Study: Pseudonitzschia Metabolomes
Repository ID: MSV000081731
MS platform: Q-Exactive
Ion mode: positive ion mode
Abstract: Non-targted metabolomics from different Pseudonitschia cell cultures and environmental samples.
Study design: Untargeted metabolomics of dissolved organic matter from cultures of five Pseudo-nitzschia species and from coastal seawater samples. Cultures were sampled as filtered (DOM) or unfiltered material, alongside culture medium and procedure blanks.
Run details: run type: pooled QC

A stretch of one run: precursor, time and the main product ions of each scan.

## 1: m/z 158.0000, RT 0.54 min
n|m/z|相対強度
1|75.936|9
2|78.997|6
3|93.946|5
4|97.008|40
5|106.992|36
6|111.968|7
7|116.962|16
8|125.003|100
9|129.979|4
10|134.973|23

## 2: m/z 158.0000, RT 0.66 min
n|m/z|相対強度
1|78.997|6
2|97.008|39
3|106.992|37
4|111.969|8
5|125.003|100

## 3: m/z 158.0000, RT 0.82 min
n|m/z|相対強度
1|78.997|6
2|97.008|42
3|106.992|38
4|111.969|9
5|125.003|100
6|129.979|5

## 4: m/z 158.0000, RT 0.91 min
n|m/z|相対強度
1|78.997|6
2|97.008|40
3|106.992|35
4|111.969|8
5|125.003|100

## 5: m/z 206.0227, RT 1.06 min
n|m/z|相対強度
1|173.022|12
2|183.007|100
3|184.986|27
4|201.017|5
5|206.023|10

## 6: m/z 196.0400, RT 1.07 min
n|m/z|相対強度
1|113.964|38
2|119.951|5
3|126.972|6
4|131.951|4
5|131.974|22
6|144.983|4
7|149.962|11
8|155.012|23
9|167.973|5
10|171.026|6
11|172.978|11
12|173.022|100
13|175.001|24
14|178.028|11
15|190.987|5
16|196.038|53

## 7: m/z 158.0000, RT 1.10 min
n|m/z|相対強度
1|78.997|6
2|97.008|41
3|106.992|36
4|111.968|7
5|125.003|100

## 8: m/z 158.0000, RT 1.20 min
n|m/z|相対強度
1|78.997|6
2|97.008|41
3|106.992|37
4|111.968|7
5|125.003|100
6|129.979|4

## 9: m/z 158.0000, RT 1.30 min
n|m/z|相対強度
1|78.997|5
2|97.008|42
3|106.992|36
4|111.969|7
5|125.003|100

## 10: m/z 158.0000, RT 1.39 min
n|m/z|相対強度
1|78.997|7
2|97.008|43
3|106.992|38
4|111.968|8
5|125.003|100
6|129.979|4

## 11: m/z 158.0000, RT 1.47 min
n|m/z|相対強度
1|78.997|6
2|97.008|41
3|106.992|33
4|111.969|7
5|125.003|100
6|129.979|4

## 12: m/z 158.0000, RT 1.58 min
n|m/z|相対強度
1|78.997|6
2|97.008|39
3|106.992|36
4|111.968|7
5|125.003|100
6|129.979|4

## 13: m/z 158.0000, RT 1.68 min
n|m/z|相対強度
1|78.997|6
2|97.008|41
3|106.992|35
4|111.968|8
5|125.003|100

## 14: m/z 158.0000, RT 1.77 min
n|m/z|相対強度
1|78.997|6
2|97.008|39
3|106.992|37
4|111.968|7
5|125.003|100

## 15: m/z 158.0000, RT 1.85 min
n|m/z|相対強度
1|78.997|6
2|97.008|41
3|106.992|36
4|111.968|8
5|125.003|100
6|129.979|4

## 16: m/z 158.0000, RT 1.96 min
n|m/z|相対強度
1|78.997|6
2|97.008|39
3|106.992|36
4|111.968|7
5|125.003|100

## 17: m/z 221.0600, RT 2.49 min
n|m/z|相対強度
1|108.068|4
2|185.082|15
3|186.090|42
4|221.059|100

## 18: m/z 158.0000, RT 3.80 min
n|m/z|相対強度
1|78.997|6
2|97.008|41
3|106.992|37
4|125.003|100

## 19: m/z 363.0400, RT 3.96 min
n|m/z|相対強度
1|84.960|5
2|180.045|7
3|208.040|22
4|226.051|12
5|317.037|6
6|335.049|29
7|353.060|100
8|363.044|51

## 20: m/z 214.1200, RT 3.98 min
n|m/z|相対強度
1|90.904|2
2|131.930|5
3|149.941|18
4|167.952|2
5|214.122|100

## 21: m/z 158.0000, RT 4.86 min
n|m/z|相対強度
1|78.997|5
2|97.008|41
3|106.992|35
4|108.045|6
5|125.003|100

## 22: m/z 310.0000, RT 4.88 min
n|m/z|相対強度
1|90.078|1
2|96.859|1
3|238.087|10
4|257.037|1
5|275.117|4
6|282.075|11
7|310.002|100

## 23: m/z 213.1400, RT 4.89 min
n|m/z|相対強度
1|88.076|1
2|108.045|2
3|129.048|19
4|131.027|6
5|145.043|32
6|147.022|3
7|156.012|3
8|158.021|1
9|179.100|7
10|190.002|5
11|195.131|19
12|197.111|10
13|205.982|2
14|213.142|100

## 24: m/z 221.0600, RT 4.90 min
n|m/z|相対強度
1|108.068|3
2|185.082|14
3|186.090|38
4|221.059|100

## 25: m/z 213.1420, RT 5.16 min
n|m/z|相対強度
1|88.076|2
2|129.048|17
3|131.027|4
4|145.043|31
5|147.022|2
6|179.100|7
7|195.131|19
8|197.111|10
9|213.142|100

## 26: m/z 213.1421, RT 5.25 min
n|m/z|相対強度
1|88.076|1
2|113.017|1
3|129.048|19
4|131.027|6
5|145.043|31
6|147.022|3
7|179.100|6
8|195.131|19
9|197.111|10
10|213.142|100

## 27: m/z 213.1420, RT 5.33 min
n|m/z|相対強度
1|113.017|1
2|129.048|17
3|131.027|5
4|145.043|29
5|147.022|2
6|179.100|5
7|195.131|19
8|197.111|9
9|213.142|100

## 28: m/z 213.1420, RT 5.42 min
n|m/z|相対強度
1|88.076|1
2|113.017|1
3|129.048|16
4|131.027|4
5|145.043|29
6|147.022|2
7|179.100|6
8|195.131|18
9|197.111|9
10|213.142|100

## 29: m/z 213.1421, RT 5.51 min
n|m/z|相対強度
1|113.017|1
2|129.048|18
3|131.027|5
4|145.043|30
5|147.022|3
6|179.100|6
7|195.131|18
8|197.111|9
9|213.142|100

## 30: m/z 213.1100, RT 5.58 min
n|m/z|相対強度
1|113.017|5
2|129.048|59
3|131.027|16
4|145.043|100
5|147.022|9
6|179.100|20
7|195.131|56
8|197.111|29
9|213.112|28

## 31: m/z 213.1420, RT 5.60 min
n|m/z|相対強度
1|113.017|1
2|129.048|18
3|131.027|5
4|145.043|31
5|147.022|3
6|179.100|6
7|195.132|18
8|197.111|9
9|213.142|100

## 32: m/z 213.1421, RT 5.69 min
n|m/z|相対強度
1|113.017|1
2|129.048|17
3|131.027|5
4|145.043|30
5|147.022|3
6|179.100|6
7|195.132|19
8|197.111|9
9|213.142|100

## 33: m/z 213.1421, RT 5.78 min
n|m/z|相対強度
1|113.017|2
2|129.048|19
3|131.027|5
4|145.043|30
5|147.022|3
6|179.100|6
7|195.132|19
8|197.111|9
9|213.142|100

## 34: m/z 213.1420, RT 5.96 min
n|m/z|相対強度
1|129.048|19
2|131.027|6
3|145.043|32
4|147.022|3
5|179.100|6
6|195.131|19
7|197.111|9
8|213.142|100

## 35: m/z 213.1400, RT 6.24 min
n|m/z|相対強度
1|84.960|2
2|88.076|3
3|113.017|2
4|129.048|18
5|131.027|5
6|145.043|29
7|147.022|2
8|179.100|6
9|195.132|18
10|197.111|9
11|213.142|100

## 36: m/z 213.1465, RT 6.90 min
n|m/z|相対強度
1|88.076|3
2|129.048|10
3|131.028|3
4|145.043|17
5|147.022|2
6|179.100|3
7|195.131|10
8|197.111|5
9|213.144|100

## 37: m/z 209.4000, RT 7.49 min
n|m/z|相対強度
1|84.960|100
2|85.963|8
3|88.024|5
4|95.999|6
5|102.971|36
6|117.960|8
7|120.981|11
8|121.050|6
9|125.986|5
10|133.167|5
11|143.997|31
12|145.001|23
13|145.103|6
14|181.098|28

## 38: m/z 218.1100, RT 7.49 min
n|m/z|相対強度
1|176.972|3
2|203.086|28
3|218.110|100

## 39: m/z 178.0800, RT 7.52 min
n|m/z|相対強度
1|88.022|9
2|91.054|31
3|119.049|97
4|178.078|100

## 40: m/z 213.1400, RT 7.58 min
n|m/z|相対強度
1|88.076|5
2|113.017|1
3|129.048|18
4|131.027|5
5|145.043|29
6|179.100|6
7|195.131|19
8|197.111|7
9|213.142|100

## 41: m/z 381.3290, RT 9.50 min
n|m/z|相対強度
1|95.016|1
2|113.016|1
3|129.048|14
4|131.027|2
5|145.043|17
6|147.023|2
7|340.133|1
8|347.289|2
9|363.320|6
10|365.300|4
11|381.330|100

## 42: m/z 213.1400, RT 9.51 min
n|m/z|相対強度
1|88.076|5
2|129.048|17
3|131.028|4
4|145.043|30
5|147.023|2
6|179.101|5
7|195.132|19
8|197.111|9
9|213.142|100

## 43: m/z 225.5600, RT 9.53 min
n|m/z|相対強度
1|90.948|6
2|111.985|4
3|113.964|100
4|131.974|51
5|154.991|7
6|160.006|8
7|200.036|51
8|212.107|5
9|214.052|18

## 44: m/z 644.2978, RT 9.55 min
n|m/z|相対強度
1|268.097|100
2|286.107|78
3|314.139|43

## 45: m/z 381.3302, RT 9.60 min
n|m/z|相対強度
1|113.017|1
2|129.048|13
3|131.027|2
4|145.043|18
5|147.022|1
6|347.288|3
7|363.319|7
8|365.299|3
9|381.330|100

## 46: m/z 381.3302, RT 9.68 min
n|m/z|相対強度
1|95.016|1
2|113.017|2
3|129.048|13
4|131.028|2
5|145.043|17
6|147.022|1
7|347.288|3
8|363.320|7
9|365.299|3
10|381.331|100

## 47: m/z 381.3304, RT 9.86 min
n|m/z|相対強度
1|113.017|1
2|129.048|14
3|131.027|2
4|145.043|19
5|147.023|1
6|347.288|3
7|363.320|7
8|365.300|4
9|381.331|100

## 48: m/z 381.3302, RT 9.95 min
n|m/z|相対強度
1|95.016|1
2|113.017|1
3|129.048|13
4|131.027|2
5|145.043|18
6|147.023|1
7|347.288|3
8|363.320|8
9|365.299|4
10|381.330|100

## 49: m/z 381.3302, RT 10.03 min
n|m/z|相対強度
1|95.016|1
2|113.017|1
3|129.048|14
4|131.028|2
5|145.043|17
6|147.023|1
7|345.274|1
8|347.288|2
9|363.320|7
10|365.299|3
11|381.330|100

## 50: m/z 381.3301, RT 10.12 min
n|m/z|相対強度
1|95.016|1
2|113.017|2
3|129.048|13
4|131.027|2
5|145.043|17
6|147.022|1
7|347.288|3
8|363.320|7
9|365.299|4
10|381.330|100

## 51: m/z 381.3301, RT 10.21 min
n|m/z|相対強度
1|95.016|1
2|113.017|1
3|129.048|14
4|131.027|2
5|145.043|19
6|147.022|1
7|347.288|2
8|363.320|7
9|365.299|4
10|381.330|100
